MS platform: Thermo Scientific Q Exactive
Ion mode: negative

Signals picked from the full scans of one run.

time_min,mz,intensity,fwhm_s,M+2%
3.15,406.167,2.0e7,8,-
3.15,197.808,3.4e6,9,46
3.15,160.842,1.6e6,10,98
3.16,195.811,2.6e6,9,-
3.17,96.970,7.7e6,34,39
3.21,141.017,5.2e6,21,1
3.22,134.047,3.5e6,54,-
3.30,119.035,4.2e6,151,-
3.31,92.928,3.4e6,53,-
3.31,94.925,2.4e6,53,-
3.37,85.999,1.6e6,58,-
3.39,136.892,1.0e6,23,-
3.56,195.976,1.1e6,10,-
3.56,140.976,9.8e5,11,-
3.57,142.973,9.5e5,11,-
3.64,136.892,1.1e6,14,-
3.67,134.895,3.4e6,14,-
3.70,248.997,2.5e6,10,4
3.75,126.905,1.5e6,22,-
3.76,189.004,3.1e6,16,2
3.76,117.019,1.2e6,17,-
3.77,89.024,2.2e6,121,-
3.79,159.064,2.2e6,35,-
3.79,254.981,1.1e6,38,-
3.80,158.061,1.9e7,36,-
3.84,144.045,2.2e6,36,-
3.86,161.108,1.2e6,41,-
3.87,101.024,1.1e6,22,-
3.90,333.091,9.9e5,7,5
3.90,512.268,1.8e6,7,3
3.91,202.091,1.1e6,7,5
3.92,106.041,1.3e6,2,-
3.95,135.045,9.8e5,26,-
4.00,148.040,1.1e6,23,-
4.01,87.009,1.8e6,17,-
4.07,241.073,2.3e6,4,-
4.07,265.075,1.1e6,7,3
4.10,195.976,2.0e6,10,-
4.10,142.973,1.8e6,11,-
4.10,193.979,1.6e6,8,-
